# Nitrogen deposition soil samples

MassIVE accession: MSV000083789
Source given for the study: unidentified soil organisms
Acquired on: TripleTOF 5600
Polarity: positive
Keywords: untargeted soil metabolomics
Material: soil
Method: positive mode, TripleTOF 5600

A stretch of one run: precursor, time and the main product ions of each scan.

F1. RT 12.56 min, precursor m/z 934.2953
221.0856 36%, 281.0486 18%, 341.0218 100%, 355.0576 18%, 355.0714 25%, 429.0788 22%, 457.3531 17%, 845.3682 31%,
917.4188 16%, 917.4552 41%

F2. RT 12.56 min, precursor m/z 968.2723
80.0505 100%, 384.3219 25%, 385.3300 30%, 401.3471 35%, 666.5687 29%, 666.6197 33%, 667.6061 35%, 668.6065 33%,
668.6340 39%, 968.2593 31%

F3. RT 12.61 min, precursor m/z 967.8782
384.3257 14%, 386.3413 16%, 401.3502 17%, 403.3667 14%, 665.5978 3%, 667.6108 100%, 949.8568 21%, 967.8749 77%

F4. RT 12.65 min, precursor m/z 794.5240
73.0291 4%, 291.2351 18%, 523.4628 57%, 605.5120 58%, 605.5658 19%, 645.6295 20%, 709.5768 14%, 735.5988 14%,
736.6334 29%, 794.5186 100%

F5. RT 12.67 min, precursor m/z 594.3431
57.0719 11%, 60.0823 33%, 214.2480 31%, 311.3058 100%, 577.4345 68%

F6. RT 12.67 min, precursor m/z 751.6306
381.3894 3%, 383.3927 5%, 724.6003 100%, 751.6401 7%

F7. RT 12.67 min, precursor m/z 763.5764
134.0661 5%, 403.3480 19%, 678.5747 30%, 678.6005 100%, 678.6339 6%, 686.5715 6%, 703.6432 12%, 704.6268 84%,
751.6249 42%, 763.5686 71%

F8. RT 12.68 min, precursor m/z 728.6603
384.3315 24%, 386.3335 97%, 401.3433 45%, 403.3630 57%, 647.6442 63%, 665.5810 45%, 665.6298 28%, 669.6270 100%,
683.5963 23%, 683.6464 46%

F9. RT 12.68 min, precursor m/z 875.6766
100.1131 5%, 195.0344 13%, 364.3538 6%, 381.3784 7%, 381.4004 6%, 645.6306 85%, 646.6435 13%, 663.6426 19%,
681.6522 100%, 790.5229 5%

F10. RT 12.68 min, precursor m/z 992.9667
381.3784 6%, 383.3911 5%, 647.6459 63%, 929.8909 7%, 929.9163 11%, 947.9091 100%

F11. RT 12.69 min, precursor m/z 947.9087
364.3564 2%, 381.3839 6%, 383.3958 6%, 645.6225 2%, 647.6409 84%, 929.8940 14%, 947.9056 100%

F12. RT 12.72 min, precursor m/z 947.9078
381.3828 6%, 383.3996 5%, 645.6229 2%, 647.6398 86%, 929.8795 17%, 929.9345 2%, 947.9061 100%

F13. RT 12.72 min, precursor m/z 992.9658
364.3551 2%, 381.3853 8%, 383.4013 7%, 645.6213 4%, 647.6365 80%, 647.7009 2%, 929.8967 10%, 929.9517 2%,
947.8983 100%

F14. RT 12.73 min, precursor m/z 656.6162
264.2685 10%, 265.2524 4%, 282.2782 24%, 300.2888 9%, 356.3515 3%, 602.5773 3%, 620.5932 19%, 638.6052 100%,
639.5840 8%, 656.6120 77%

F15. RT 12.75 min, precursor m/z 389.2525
94.0618 7%, 116.9678 54%, 133.0655 28%, 147.0792 9%, 195.0338 69%, 305.2658 8%, 356.0646 19%, 372.0924 5%,
373.1804 5%, 389.2486 100%

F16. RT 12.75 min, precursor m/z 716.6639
358.3141 37%, 384.3268 55%, 386.3448 39%, 401.3600 24%, 639.5841 100%, 663.5693 31%, 667.6104 36%, 681.6110 39%,
699.5964 35%, 716.6664 31%

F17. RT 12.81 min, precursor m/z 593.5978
129.0563 3%, 288.2024 6%, 309.3271 64%, 310.3077 100%, 327.3411 38%, 338.3390 9%, 593.5904 77%

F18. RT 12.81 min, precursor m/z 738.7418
310.3145 31%, 381.3841 17%, 383.4008 38%, 395.1807 59%, 647.6315 48%, 647.6536 100%, 665.6448 53%, 665.6667 28%,
675.6739 20%, 679.6191 20%

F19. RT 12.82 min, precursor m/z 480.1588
107.0511 10%, 133.0557 4%, 133.0687 4%, 147.0761 9%, 174.1242 8%, 181.0742 10%, 207.0295 5%, 223.0675 11%,
381.2893 20%, 395.1786 100%

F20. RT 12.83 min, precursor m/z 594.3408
60.0823 54%, 157.0211 15%, 309.3240 31%, 310.3024 55%, 310.3269 95%, 311.3136 100%, 327.3296 32%, 328.3342 16%,
395.1832 24%, 594.3495 84%

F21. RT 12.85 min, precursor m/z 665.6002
100.1118 5%, 364.3544 6%, 366.3711 5%, 381.3831 24%, 383.3984 20%, 384.3279 6%, 401.3499 3%, 647.6411 100%,
665.5977 7%

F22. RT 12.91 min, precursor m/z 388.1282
94.0646 39%, 129.0547 94%, 195.0347 43%, 250.9658 44%, 266.9990 100%, 304.2650 80%, 346.3088 46%, 355.0602 37%,
355.0771 75%, 371.2349 88%

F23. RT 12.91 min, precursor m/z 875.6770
195.0368 23%, 381.3856 11%, 645.6248 87%, 663.6421 24%, 681.6443 100%, 681.7269 3%, 704.6165 4%, 705.6116 8%,
739.5644 7%, 875.6777 4%

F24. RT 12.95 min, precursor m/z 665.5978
100.1127 5%, 364.3560 6%, 366.3714 5%, 381.3820 20%, 383.3989 21%, 384.3238 7%, 401.3493 4%, 647.6406 100%,
665.5935 7%

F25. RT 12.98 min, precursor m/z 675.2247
358.3093 18%, 359.3110 26%, 384.3207 14%, 385.3303 18%, 401.3497 11%, 402.3560 13%, 640.5815 100%, 657.5932 7%,
658.5845 25%, 658.6059 16%

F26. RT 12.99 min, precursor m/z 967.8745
384.3247 25%, 401.3516 29%, 665.5948 100%, 667.6105 10%, 683.6068 12%, 949.8569 21%, 967.8753 97%

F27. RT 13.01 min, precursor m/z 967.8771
384.3244 26%, 401.3518 28%, 665.5941 100%, 666.6006 2%, 667.6111 7%, 683.6040 13%, 949.8596 20%, 967.8743 100%

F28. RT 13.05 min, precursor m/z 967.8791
355.3023 2%, 384.3250 25%, 401.3517 27%, 665.5949 100%, 667.6098 12%, 683.6010 13%, 949.8633 22%, 967.8748 100%

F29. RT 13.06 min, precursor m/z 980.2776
221.0858 7%, 281.0499 19%, 341.0143 10%, 355.0674 15%, 401.3585 7%, 415.0406 6%, 429.0890 17%, 503.1030 9%,
665.5904 12%, 980.2694 100%

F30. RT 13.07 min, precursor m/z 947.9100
364.3566 3%, 381.3821 9%, 645.6235 77%, 647.6406 6%, 663.6357 14%, 929.8950 13%, 947.9044 100%

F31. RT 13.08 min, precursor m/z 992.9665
381.3821 5%, 645.6250 49%, 647.6384 6%, 663.6341 10%, 929.8962 13%, 947.8965 100%, 948.8958 2%

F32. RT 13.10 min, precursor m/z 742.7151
386.3425 37%, 401.3473 13%, 403.3712 22%, 414.3731 45%, 431.3944 18%, 647.6262 40%, 665.5944 23%, 665.6331 17%,
697.6519 100%, 742.7080 75%

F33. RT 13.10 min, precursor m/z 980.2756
207.0314 3%, 221.0845 9%, 281.0522 23%, 295.1038 3%, 341.0194 12%, 355.0708 19%, 415.0408 6%, 429.0898 26%,
503.1057 18%, 980.2745 100%

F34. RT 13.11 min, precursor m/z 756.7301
358.3156 21%, 386.3413 86%, 403.3607 33%, 414.3466 8%, 414.3725 81%, 431.4066 30%, 657.6202 10%, 697.6197 11%,
697.6647 100%, 756.7261 67%

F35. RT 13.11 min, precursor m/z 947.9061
364.3566 4%, 381.3819 9%, 645.6266 67%, 647.6380 2%, 663.6401 10%, 929.8995 11%, 947.9072 100%

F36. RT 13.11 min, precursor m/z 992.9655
381.3837 14%, 645.6264 62%, 645.6768 2%, 647.6298 8%, 663.6376 8%, 929.8780 7%, 929.9208 4%, 947.8989 100%

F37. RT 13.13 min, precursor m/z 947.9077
364.3529 2%, 381.3810 8%, 645.6251 74%, 647.6307 2%, 647.6534 3%, 663.6367 14%, 929.8971 15%, 947.9079 100%

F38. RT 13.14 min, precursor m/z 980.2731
221.0841 9%, 281.0501 18%, 341.0193 10%, 355.0695 17%, 415.0397 5%, 429.0895 24%, 503.1052 14%, 645.6324 5%,
963.2551 5%, 980.2736 100%

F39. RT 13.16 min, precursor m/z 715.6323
105.0693 11%, 386.3358 21%, 387.3449 38%, 403.3639 13%, 404.3745 12%, 414.3754 14%, 415.3761 17%, 432.4030 11%,
670.6160 20%, 698.6617 100%

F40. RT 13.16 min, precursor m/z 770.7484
74.0994 18%, 102.1283 29%, 122.0985 11%, 386.3439 19%, 387.3468 11%, 497.4378 6%, 645.5946 14%, 666.5883 14%,
697.6544 32%, 770.7407 100%

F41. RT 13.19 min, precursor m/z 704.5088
385.3277 24%, 386.3336 26%, 387.3411 28%, 402.3531 17%, 403.3591 19%, 668.6060 68%, 669.6131 100%, 686.6126 16%,
687.6257 38%, 704.5133 19%

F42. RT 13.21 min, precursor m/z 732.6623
384.3248 49%, 386.3385 17%, 401.3505 42%, 665.5987 96%, 669.6160 100%, 683.6118 19%, 687.6169 22%, 697.6473 16%,
701.6124 41%, 732.6628 72%

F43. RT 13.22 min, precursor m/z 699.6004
382.3096 29%, 384.3301 45%, 399.3365 29%, 400.3565 13%, 401.3556 15%, 663.5730 100%, 663.6125 10%, 681.5931 49%,
681.6357 24%, 699.5974 51%

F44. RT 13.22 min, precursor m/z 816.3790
114.1351 2%, 133.0655 2%, 145.0623 5%, 163.0777 8%, 189.0875 4%, 325.1363 3%, 665.5961 3%, 667.5773 6%,
703.6198 3%, 816.3745 100%

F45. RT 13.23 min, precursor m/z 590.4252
89.0617 11%, 155.0708 11%, 173.0817 19%, 201.1152 8%, 247.2044 9%, 291.2347 10%, 373.1820 12%, 573.2884 100%,
573.3942 28%, 590.4296 40%

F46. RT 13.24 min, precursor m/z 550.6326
91.0609 1%, 107.9721 1%, 121.0707 2%, 178.1634 1%, 550.6244 100%

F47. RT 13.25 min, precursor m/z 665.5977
100.1130 5%, 364.3558 5%, 366.3724 9%, 381.3829 23%, 383.3972 24%, 384.3197 9%, 401.3449 3%, 647.6430 100%,
665.5960 8%

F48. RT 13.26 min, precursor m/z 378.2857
73.0298 44%, 100.1142 57%, 173.0789 14%, 306.2327 100%

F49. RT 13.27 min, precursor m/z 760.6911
355.3055 3%, 384.3239 31%, 401.3505 31%, 665.5954 100%, 683.6010 22%, 701.6172 50%, 760.6807 16%

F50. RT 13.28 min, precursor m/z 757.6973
221.0867 39%, 281.0495 100%, 341.0186 40%, 355.0690 26%, 386.3456 21%, 415.0382 27%, 429.0775 39%, 503.1060 37%,
698.6603 39%, 757.6943 61%

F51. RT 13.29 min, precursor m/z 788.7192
401.3407 12%, 401.3657 15%, 665.5727 38%, 683.5929 18%, 693.6198 25%, 693.6373 18%, 701.6043 20%, 703.6328 100%,
711.6568 14%, 729.6386 31%

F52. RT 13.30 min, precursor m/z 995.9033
384.3219 8%, 386.3389 3%, 401.3478 13%, 414.3703 19%, 431.4023 10%, 667.6125 3%, 695.6432 100%, 977.8847 3%,
977.9312 13%, 995.9103 91%

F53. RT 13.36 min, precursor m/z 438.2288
91.0540 34%, 105.0721 26%, 107.0480 24%, 133.0652 47%, 133.0809 8%, 149.0629 6%, 163.0840 15%, 223.1141 10%,
353.1349 100%, 393.3126 18%

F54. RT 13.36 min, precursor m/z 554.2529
80.0520 100%, 105.0736 19%, 108.0516 13%, 133.0646 20%, 163.0758 20%, 164.0802 4%, 174.0990 8%, 297.1547 11%,
355.0619 18%, 469.2541 14%

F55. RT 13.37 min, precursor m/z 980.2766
221.0833 8%, 281.0520 15%, 295.0942 8%, 341.0173 11%, 355.0662 26%, 369.1127 7%, 429.0864 29%, 503.0905 7%,
963.2586 7%, 980.2742 100%

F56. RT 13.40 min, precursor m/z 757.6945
207.0285 37%, 281.0519 100%, 326.9675 32%, 341.0182 35%, 355.0683 62%, 415.0332 50%, 503.1113 47%, 640.5776 53%,
658.5836 36%, 698.6516 50%

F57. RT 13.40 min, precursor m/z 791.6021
402.3533 7%, 666.6150 9%, 684.6154 6%, 702.6223 26%, 706.6310 83%, 706.6829 6%, 723.5955 100%, 723.6268 16%,
774.3822 15%, 791.6069 28%

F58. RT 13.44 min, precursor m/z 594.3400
60.0829 11%, 136.1138 1%, 195.0368 5%, 214.2601 1%, 594.3412 100%

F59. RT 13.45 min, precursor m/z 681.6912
100.1125 5%, 364.3555 11%, 381.3828 37%, 645.6258 100%, 646.6286 3%, 663.6357 26%

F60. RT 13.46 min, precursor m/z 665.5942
100.1130 5%, 364.3626 9%, 366.3724 5%, 381.3811 22%, 383.3963 24%, 384.3223 8%, 401.3499 4%, 647.6439 100%,
665.5979 7%

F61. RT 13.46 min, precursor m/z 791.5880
122.0996 5%, 385.3245 5%, 402.3428 4%, 603.5311 3%, 666.6054 22%, 702.6264 12%, 705.5739 7%, 705.6576 14%,
706.6254 49%, 723.5961 100%

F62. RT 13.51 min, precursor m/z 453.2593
80.0512 65%, 80.9491 12%, 81.0537 19%, 107.0509 5%, 119.0829 6%, 133.0635 5%, 172.1327 7%, 390.2027 12%,
395.1826 100%, 411.2121 11%

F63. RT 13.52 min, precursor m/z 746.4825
355.2993 4%, 367.2996 2%, 384.3260 41%, 401.3520 33%, 534.4811 4%, 665.5952 100%, 666.5203 2%, 669.6155 4%,
683.6057 21%, 701.6164 56%

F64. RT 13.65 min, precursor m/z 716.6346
358.3101 34%, 384.3265 44%, 386.3410 19%, 401.3483 32%, 639.5828 100%, 657.5898 35%, 663.5681 18%, 667.6134 43%,
681.5957 38%, 699.5999 21%

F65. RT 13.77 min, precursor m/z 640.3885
85.1027 6%, 100.1097 6%, 122.0942 21%, 133.0670 15%, 147.0800 12%, 385.3337 100%, 497.1866 57%, 622.6228 64%

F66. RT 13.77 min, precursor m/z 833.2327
221.0818 8%, 222.0910 12%, 281.0580 9%, 283.0147 9%, 341.0144 8%, 342.0199 7%, 355.0667 42%, 356.0706 31%,
415.0366 11%, 833.2337 100%

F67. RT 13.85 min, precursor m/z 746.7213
355.2981 4%, 384.3241 43%, 401.3501 34%, 665.5924 100%, 669.6166 4%, 683.6027 20%, 693.6477 2%, 701.6111 46%,
702.6172 2%

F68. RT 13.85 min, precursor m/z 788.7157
384.3287 100%, 401.3474 70%, 665.5854 52%, 665.6102 31%, 701.6498 54%, 703.6027 39%, 703.6359 48%, 711.6409 41%,
729.6517 93%, 788.7090 53%

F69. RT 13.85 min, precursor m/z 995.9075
384.3188 4%, 384.3366 10%, 401.3495 23%, 401.3648 6%, 665.5887 62%, 665.6321 9%, 695.6584 6%, 703.6130 3%,
977.8991 12%, 995.9080 100%

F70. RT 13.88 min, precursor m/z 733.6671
384.3254 25%, 385.3204 20%, 401.3542 12%, 402.3590 33%, 405.3583 14%, 665.5981 14%, 666.5986 100%, 670.6125 17%,
702.6210 52%, 717.3339 18%

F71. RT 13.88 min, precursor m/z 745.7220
384.3234 22%, 385.3290 14%, 386.3415 17%, 387.3436 23%, 401.3511 21%, 665.5983 50%, 668.6101 100%, 683.6069 13%,
686.6233 36%, 701.6210 38%

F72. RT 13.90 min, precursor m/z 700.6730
355.2934 3%, 384.3253 40%, 386.3385 4%, 401.3488 34%, 641.5933 3%, 664.5826 4%, 665.5927 100%, 679.5591 3%,
683.6014 24%, 700.6652 3%

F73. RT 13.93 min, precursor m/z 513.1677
80.0476 2%, 428.2052 11%, 513.1707 100%

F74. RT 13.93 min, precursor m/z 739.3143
395.1757 3%, 676.6873 2%, 707.5986 100%, 739.3076 41%

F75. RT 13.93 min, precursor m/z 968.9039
384.3234 13%, 386.3404 16%, 401.3450 9%, 403.3649 10%, 665.5743 8%, 666.5906 10%, 667.6080 100%, 668.6187 19%,
951.8794 60%, 968.9164 8%

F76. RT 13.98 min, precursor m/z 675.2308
358.3066 6%, 359.3157 7%, 384.3088 4%, 385.3301 14%, 402.3592 11%, 640.5778 51%, 658.4839 5%, 658.5898 6%,
658.6196 4%, 675.2336 100%

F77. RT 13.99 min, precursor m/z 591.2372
173.0830 15%, 308.2939 9%, 310.3116 9%, 346.3142 18%, 353.1190 8%, 373.1844 10%, 388.3578 11%, 397.1918 8%,
574.2857 52%, 591.2347 100%

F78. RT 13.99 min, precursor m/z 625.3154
116.9753 1%, 195.0349 2%, 226.9585 2%, 353.1389 3%, 557.2482 11%, 623.3287 1%, 625.3102 100%

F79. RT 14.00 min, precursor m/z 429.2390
102.1286 29%, 429.2376 100%

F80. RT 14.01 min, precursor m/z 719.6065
356.3023 3%, 384.3257 19%, 385.3273 25%, 401.3497 14%, 402.3539 21%, 665.5944 2%, 666.5972 100%, 684.6034 22%,
702.6180 50%, 719.6080 47%

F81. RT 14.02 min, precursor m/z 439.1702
80.0507 15%, 107.0488 7%, 133.0652 9%, 276.2372 4%, 318.2877 23%, 354.1375 7%, 360.3074 5%, 360.3214 5%,
371.1468 5%, 439.1727 100%

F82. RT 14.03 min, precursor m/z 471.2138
80.0504 5%, 81.0560 5%, 89.0640 4%, 335.1231 17%, 335.1427 3%, 353.1328 5%, 411.1740 5%, 413.1937 7%,
454.3459 7%, 471.2121 100%

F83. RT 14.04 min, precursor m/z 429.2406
80.9509 17%, 98.9223 15%, 116.9668 25%, 117.1016 17%, 148.9694 19%, 195.0363 32%, 215.1790 17%, 332.2150 21%,
341.0165 100%, 371.1383 60%

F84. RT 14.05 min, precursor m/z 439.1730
80.0505 15%, 91.0557 4%, 133.0653 3%, 163.0746 5%, 276.2289 14%, 318.2764 9%, 360.3255 17%, 371.1456 7%,
397.1210 4%, 439.1736 100%

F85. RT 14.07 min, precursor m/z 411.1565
71.0881 2%, 80.0549 2%, 80.9483 1%, 217.0121 1%, 239.1570 4%, 353.1211 1%, 411.1535 100%

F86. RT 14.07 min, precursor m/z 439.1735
80.0502 16%, 107.0463 3%, 134.0665 5%, 198.0969 2%, 276.2329 24%, 318.2763 16%, 354.1384 8%, 360.3206 34%,
439.1735 100%

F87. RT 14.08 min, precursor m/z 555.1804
80.0500 22%, 81.0538 2%, 303.0926 12%, 555.1798 100%

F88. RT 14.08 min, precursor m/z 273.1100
273.0952 30%, 273.1626 100%, 273.1906 19%

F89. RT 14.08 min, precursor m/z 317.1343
109.1044 100%, 275.1142 53%

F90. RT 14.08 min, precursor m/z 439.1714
80.0521 12%, 91.0543 6%, 94.0642 4%, 134.0706 6%, 276.2228 22%, 318.2808 21%, 360.3218 7%, 371.1398 15%,
371.1647 10%, 439.1682 100%

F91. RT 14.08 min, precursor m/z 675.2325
335.1158 4%, 358.3054 11%, 359.3056 7%, 375.3370 2%, 376.3413 3%, 385.3324 7%, 402.3509 9%, 640.5850 26%,
658.5793 25%, 675.2311 100%

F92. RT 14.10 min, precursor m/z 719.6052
356.3018 3%, 384.3250 18%, 385.3273 26%, 401.3490 14%, 402.3544 19%, 666.5976 100%, 684.6038 22%, 702.6164 49%,
719.6026 60%

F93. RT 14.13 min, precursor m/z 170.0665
66.0207 11%, 68.9840 100%, 84.9610 3%, 86.9935 31%, 96.9891 2%, 110.0090 17%, 129.0397 3%

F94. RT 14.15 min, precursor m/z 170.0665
41.0413 2%, 66.0212 9%, 68.9844 100%, 84.9620 8%, 86.9942 29%, 96.9354 2%, 110.0092 12%, 129.0413 4%,
140.9202 4%

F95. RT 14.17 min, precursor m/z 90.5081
40.0212 4%, 41.0287 6%, 49.9881 5%, 56.9659 6%, 57.9360 100%, 73.9304 3%, 74.9385 3%, 83.9373 15%,
84.9453 5%, 85.9429 2%

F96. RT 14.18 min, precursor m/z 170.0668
56.9703 5%, 66.0202 10%, 67.9388 6%, 68.9837 100%, 84.9594 12%, 86.9938 17%, 87.9686 7%, 96.9299 5%,
110.0081 21%, 128.9508 8%

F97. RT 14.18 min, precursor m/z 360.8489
84.9605 25%, 127.0113 18%, 140.9169 76%, 170.9299 20%, 172.8585 16%, 198.9349 17%, 201.8770 15%, 214.9202 100%,
256.8196 26%, 301.1311 14%

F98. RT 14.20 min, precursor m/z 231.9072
71.9521 6%, 84.9607 100%, 96.9274 6%, 112.9015 11%, 113.9031 7%, 140.9187 8%, 156.8900 12%, 157.8892 9%,
172.9342 6%, 231.9068 7%

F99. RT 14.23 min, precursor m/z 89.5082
41.0301 2%, 43.0231 2%, 55.9365 33%, 68.9936 3%, 71.9297 8%, 72.9375 12%, 79.9388 3%, 81.9383 100%,
82.9987 4%

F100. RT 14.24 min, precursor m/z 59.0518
42.0118 9%, 42.0183 3%, 43.0207 100%, 44.0267 3%, 59.0492 19%

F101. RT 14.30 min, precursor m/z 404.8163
84.9586 35%, 143.8546 16%, 144.8694 13%, 214.9198 19%, 217.8571 29%, 262.0442 13%, 274.8150 30%, 318.7894 73%,
319.8062 14%, 363.7930 100%

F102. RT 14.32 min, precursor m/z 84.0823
40.0232 2%, 41.0417 43%, 42.0369 100%, 43.0580 17%, 57.9361 13%, 68.0491 2%

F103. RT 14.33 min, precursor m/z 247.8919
74.9550 32%, 84.9597 80%, 111.8920 28%, 114.9496 30%, 118.9441 38%, 127.8884 100%, 128.8943 32%, 142.9398 44%,
157.8985 31%, 160.9548 40%
